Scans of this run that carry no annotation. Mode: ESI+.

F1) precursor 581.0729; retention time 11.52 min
494.332 : 34.81 | 494.318 : 35.72
493.288 : 36.60 | 493.274 : 31.25
411.768 : 53.56 | 411.742 : 50.00
411.691 : 100.00 | 411.678 : 42.85
411.665 : 53.56 | 335.136 : 27.69
266.336 : 36.60 | 225.040 : 37.50
176.002 : 26.78 | 158.121 : 26.78
139.048 : 28.56 | 127.073 : 28.56
119.078 : 29.47 | 97.099 : 27.69

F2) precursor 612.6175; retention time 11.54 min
609.494 : 23.33 | 609.479 : 24.17
411.768 : 63.33 | 411.742 : 23.33
411.691 : 93.31 | 411.678 : 33.33
411.665 : 100.00 | 380.315 : 24.17
365.161 : 25.00 | 334.218 : 22.50
310.303 : 22.50 | 290.059 : 21.67
254.226 : 21.67 | 253.063 : 21.67
177.082 : 24.17 | 113.152 : 40.84
113.145 : 46.66 | 113.138 : 38.33

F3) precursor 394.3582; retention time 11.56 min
296.334 : 88.33 | 296.323 : 100.00
296.312 : 70.12 | 195.124 : 63.62
153.130 : 61.04 | 153.122 : 67.53
149.133 : 66.21 | 149.125 : 68.85
135.122 : 55.86 | 125.112 : 48.05
125.105 : 59.72 | 125.098 : 74.02
123.117 : 51.95 | 111.121 : 51.95
111.114 : 92.19 | 111.107 : 70.12
95.088 : 63.62 | 95.082 : 76.61

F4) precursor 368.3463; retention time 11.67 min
332.317 : 100.00 | 324.365 : 27.56
297.330 : 45.68 | 296.323 : 74.80
294.315 : 43.31 | 254.297 : 26.78
242.160 : 33.08 | 209.163 : 26.78
200.240 : 37.01 | 197.143 : 31.49
183.116 : 22.84 | 172.106 : 25.98
114.093 : 22.84 | 105.073 : 23.62
97.099 : 22.05

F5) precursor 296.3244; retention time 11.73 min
217.005 : 20.39 | 201.987 : 27.39
199.002 : 59.86 | 169.094 : 36.30
161.106 : 21.66 | 157.993 : 20.39
156.989 : 32.50 | 145.096 : 23.57
123.117 : 44.58 | 121.103 : 26.12
119.085 : 48.41 | 107.081 : 71.97
105.073 : 100.00 | 102.125 : 23.57
95.088 : 31.84 | 95.082 : 36.30

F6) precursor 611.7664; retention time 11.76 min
608.475 : 25.83 | 430.206 : 29.17
430.193 : 25.83 | 411.768 : 100.00
411.691 : 100.00 | 411.665 : 93.31
407.359 : 25.00 | 297.231 : 35.84
297.220 : 34.16 | 296.323 : 29.17
207.202 : 25.00 | 179.184 : 30.00
179.175 : 26.66 | 131.092 : 44.17
131.085 : 37.50 | 129.071 : 26.66
129.064 : 25.00 | 104.124 : 25.00

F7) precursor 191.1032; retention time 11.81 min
155.949 : 44.43 | 154.067 : 81.49
125.098 : 59.28 | 109.048 : 48.14
107.041 : 96.29 | 103.956 : 100.00

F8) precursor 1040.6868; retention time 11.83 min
942.349 : 62.70 | 942.329 : 20.90
942.310 : 25.37 | 942.251 : 19.40
942.232 : 100.00 | 942.212 : 34.33
942.193 : 91.06 | 904.965 : 21.64
649.986 : 22.39 | 649.889 : 35.82
649.857 : 23.88 | 411.768 : 25.37
411.691 : 43.29 | 411.665 : 38.79
359.286 : 18.29 | 247.137 : 16.42
247.127 : 20.52 | 247.117 : 17.54

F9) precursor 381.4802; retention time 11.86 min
223.148 : 34.84 | 185.003 : 34.84
171.115 : 38.06 | 159.113 : 39.36
147.123 : 63.23 | 147.115 : 100.00
147.108 : 76.12 | 145.104 : 38.72
145.096 : 42.58 | 107.094 : 43.24
107.087 : 58.06 | 107.081 : 43.87
105.079 : 49.68 | 105.073 : 90.97
105.066 : 98.05 | 105.060 : 50.34
95.082 : 38.06 | 95.076 : 34.84

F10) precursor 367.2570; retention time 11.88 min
353.710 : 37.04 | 309.118 : 55.57
306.311 : 53.71 | 296.323 : 51.86
294.271 : 66.65 | 273.168 : 38.89
203.969 : 35.18 | 186.093 : 46.29
183.116 : 68.51 | 168.097 : 46.29
161.090 : 46.29 | 157.101 : 87.06
123.110 : 100.00 | 119.078 : 53.71
110.105 : 50.00

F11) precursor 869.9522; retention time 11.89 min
411.691 : 93.80 | 411.665 : 80.62
367.264 : 84.47 | 367.251 : 68.21
363.246 : 89.16 | 363.234 : 96.88
363.222 : 78.27 | 271.167 : 82.96
271.157 : 64.36 | 257.151 : 78.27
257.141 : 74.41 | 241.163 : 68.99
241.153 : 84.47 | 239.136 : 65.87
111.080 : 100.00 | 111.074 : 94.58
109.095 : 68.21 | 99.080 : 79.83

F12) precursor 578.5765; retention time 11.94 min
559.496 : 18.57 | 411.768 : 42.85
411.691 : 100.00 | 411.665 : 68.55
366.351 : 25.71 | 366.339 : 25.71
351.278 : 18.57 | 339.054 : 17.86
282.281 : 16.43 | 282.270 : 17.86
277.003 : 20.00 | 276.992 : 25.71
276.981 : 20.00 | 171.041 : 17.14
133.092 : 19.29 | 122.104 : 20.72
122.097 : 27.86 | 122.090 : 15.71

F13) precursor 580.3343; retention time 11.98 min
560.443 : 27.69 | 533.266 : 33.94
510.044 : 30.35 | 510.030 : 29.47
411.768 : 71.44 | 411.691 : 100.00
411.678 : 32.15 | 411.665 : 92.87
395.361 : 29.47 | 316.091 : 33.03
204.132 : 28.56 | 204.123 : 33.94
130.134 : 31.25 | 130.127 : 36.60
117.131 : 44.65 | 117.124 : 47.31
102.132 : 31.25 | 102.125 : 26.78

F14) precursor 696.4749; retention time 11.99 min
692.566 : 49.80 | 556.571 : 95.36
556.511 : 39.38 | 555.582 : 46.34
554.565 : 54.83 | 552.563 : 45.56
551.503 : 37.84 | 550.489 : 81.10
549.536 : 37.84 | 549.477 : 89.21
411.691 : 55.62 | 228.157 : 58.69
223.243 : 38.23 | 214.143 : 54.05
210.147 : 100.00 | 196.127 : 47.49
100.113 : 35.52 | 100.107 : 44.80

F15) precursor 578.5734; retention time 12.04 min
411.768 : 59.38 | 411.691 : 96.88
411.678 : 21.88 | 411.665 : 100.00
337.244 : 29.69 | 337.232 : 24.22
284.151 : 24.22 | 253.194 : 25.00
245.134 : 21.09 | 206.006 : 21.09
166.077 : 28.12 | 158.001 : 22.66
157.993 : 24.22 | 137.086 : 20.31
124.077 : 21.09 | 102.132 : 24.22
102.125 : 39.84 | 102.119 : 30.47

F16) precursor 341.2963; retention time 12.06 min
324.365 : 28.25 | 184.028 : 30.59
166.052 : 30.59 | 166.044 : 30.59
156.083 : 34.11 | 156.076 : 35.30
123.082 : 29.42 | 123.075 : 34.11
113.131 : 41.19 | 113.125 : 34.11
103.142 : 28.25 | 103.135 : 37.65
102.132 : 41.19 | 102.125 : 45.87
97.112 : 42.36 | 97.105 : 89.40
97.099 : 100.00 | 97.093 : 56.49

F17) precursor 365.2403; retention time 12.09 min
352.374 : 100.00 | 266.191 : 16.76
264.174 : 16.76 | 238.174 : 13.96
234.231 : 12.29 | 211.124 : 15.09
157.005 : 13.40 | 156.099 : 15.64
135.085 : 18.43 | 107.094 : 15.64
97.105 : 10.61 | 97.099 : 16.20
97.093 : 11.18

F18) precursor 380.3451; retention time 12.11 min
334.358 : 64.06 | 334.346 : 73.44
266.284 : 64.06 | 266.274 : 59.38
201.158 : 76.56 | 201.149 : 64.06
198.152 : 54.69 | 171.115 : 65.62
159.113 : 85.94 | 159.105 : 89.06
119.085 : 70.31 | 119.078 : 84.38
119.071 : 54.69 | 111.067 : 57.81
110.065 : 54.69 | 110.059 : 100.00
110.052 : 85.94 | 107.081 : 62.50

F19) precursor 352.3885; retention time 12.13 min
258.027 : 66.65 | 255.219 : 52.10
255.209 : 66.65 | 254.034 : 68.75
254.023 : 100.00 | 254.013 : 70.85
249.168 : 81.25 | 249.158 : 81.25
223.053 : 54.15 | 222.049 : 62.50
220.132 : 54.15 | 220.123 : 79.15
220.113 : 52.10 | 140.001 : 58.35
139.994 : 89.60 | 139.986 : 64.60
95.107 : 54.15 | 95.101 : 54.15

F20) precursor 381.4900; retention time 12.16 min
123.117 : 84.28 | 123.110 : 81.01
110.112 : 41.33 | 110.105 : 74.37
110.099 : 78.52 | 110.092 : 45.46
109.108 : 42.14 | 109.101 : 89.26
109.095 : 100.00 | 109.088 : 49.58
97.093 : 45.46 | 96.094 : 45.46
96.088 : 83.45 | 96.082 : 68.60
95.094 : 74.37 | 95.088 : 98.34
95.082 : 87.60 | 95.076 : 48.75

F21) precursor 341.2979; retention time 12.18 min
111.121 : 30.76 | 111.114 : 36.82
109.108 : 48.90 | 109.101 : 91.75
109.095 : 94.48 | 109.088 : 47.80
103.084 : 39.55 | 103.077 : 62.65
103.071 : 57.71 | 97.112 : 35.72
97.105 : 51.66 | 97.099 : 54.39
97.093 : 34.62 | 95.094 : 27.47
95.088 : 64.31 | 95.082 : 100.00
95.076 : 83.50 | 95.070 : 46.70

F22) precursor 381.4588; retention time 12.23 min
346.344 : 47.36 | 296.323 : 36.84
293.226 : 34.74 | 195.115 : 30.52
183.116 : 54.74 | 161.130 : 30.52
159.113 : 57.91 | 142.113 : 33.69
134.069 : 33.69 | 128.106 : 36.84
125.098 : 51.56 | 112.080 : 68.41
102.119 : 69.48 | 97.105 : 33.69
97.099 : 32.64 | 95.088 : 69.48
95.082 : 100.00 | 95.076 : 65.28

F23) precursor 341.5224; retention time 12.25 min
324.388 : 77.78 | 260.051 : 66.65
260.041 : 77.78 | 232.097 : 69.43
191.196 : 88.87 | 170.112 : 77.78
170.103 : 100.00 | 159.105 : 72.22
119.085 : 80.57 | 119.078 : 86.13
111.080 : 80.57 | 111.074 : 72.22
109.108 : 72.22 | 109.101 : 75.00
98.979 : 83.35 | 98.973 : 86.13
96.094 : 80.57 | 96.088 : 94.43

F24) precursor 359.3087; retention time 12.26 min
269.225 : 14.94 | 211.161 : 14.11
211.151 : 11.62 | 200.195 : 12.04
200.186 : 11.21 | 183.099 : 10.79
161.057 : 10.79 | 141.161 : 14.11
141.153 : 11.21 | 124.127 : 16.60
124.120 : 20.34 | 109.088 : 11.62
109.081 : 10.38 | 97.062 : 11.21
95.094 : 32.37 | 95.088 : 80.52
95.082 : 100.00 | 95.076 : 56.01

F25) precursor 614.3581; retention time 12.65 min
597.341 : 34.47 | 411.768 : 55.18
411.691 : 100.00 | 411.665 : 79.30
392.324 : 29.32 | 318.104 : 32.76
301.043 : 41.38 | 301.032 : 81.05
301.021 : 92.24 | 301.010 : 53.47
296.334 : 32.76 | 296.323 : 38.79
258.231 : 29.32 | 218.036 : 34.47
180.027 : 40.53 | 161.130 : 31.03
111.114 : 29.32 | 109.062 : 34.47

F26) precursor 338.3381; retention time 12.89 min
111.121 : 45.17 | 111.114 : 58.79
111.107 : 47.36 | 111.087 : 53.96
111.080 : 73.68 | 111.074 : 50.00
100.082 : 64.01 | 100.075 : 90.77
100.069 : 67.97 | 97.105 : 62.30
97.099 : 99.12 | 97.093 : 100.00
97.087 : 65.77 | 97.068 : 42.11
97.062 : 48.68 | 95.088 : 55.27
95.082 : 77.64 | 95.076 : 51.32

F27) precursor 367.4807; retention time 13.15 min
297.330 : 44.82 | 263.133 : 34.47
209.108 : 36.21 | 183.099 : 44.82
169.103 : 56.88 | 162.908 : 43.12
159.121 : 41.38 | 150.088 : 39.65
125.098 : 27.59 | 109.095 : 51.71
107.081 : 51.71 | 102.125 : 100.00

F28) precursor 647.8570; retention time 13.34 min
645.477 : 33.32 | 644.557 : 30.54
557.380 : 30.54 | 411.768 : 77.76
411.691 : 88.88 | 411.665 : 100.00
378.398 : 32.39 | 378.386 : 30.54
223.158 : 38.88 | 223.148 : 65.72
223.139 : 76.80 | 223.129 : 40.73
219.134 : 32.39 | 167.118 : 31.47
153.154 : 29.61 | 133.092 : 41.66
133.085 : 34.25 | 111.080 : 29.61

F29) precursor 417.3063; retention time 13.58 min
411.768 : 37.84 | 411.691 : 72.95
411.665 : 100.00 | 379.338 : 34.45
378.324 : 28.37 | 323.336 : 14.18
312.870 : 10.81 | 293.248 : 12.84
149.133 : 15.54 | 149.016 : 14.18
145.005 : 13.51 | 126.087 : 22.30
107.081 : 13.51 | 103.135 : 20.28

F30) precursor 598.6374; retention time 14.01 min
596.441 : 24.80 | 595.449 : 48.83
534.029 : 15.50 | 520.409 : 20.15
501.404 : 14.73 | 466.371 : 16.28
411.768 : 24.80 | 411.742 : 15.50
411.691 : 100.00 | 411.665 : 93.02
341.292 : 17.05 | 261.025 : 15.50
260.236 : 22.49 | 175.177 : 22.49
155.885 : 15.50 | 151.125 : 18.60
133.078 : 27.12 | 102.125 : 75.98

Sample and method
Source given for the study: Fungi
MS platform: micrOTOF
Preparation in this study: Crude extracts of fungal pure cultures analysed by UPLC-HR-ESI-MS/MS on a micrOTOF instrument.
Method: UPLC-HR-ESI-MS/MS micrOTOF
Material: crude extract of pure culture
Setting: root endosphere of plants, Europe
Title: Metabolomics-based chemotaxonomy of root endophytic fungi - UPLC-HR-ESI-MS/MS dataset
Accession: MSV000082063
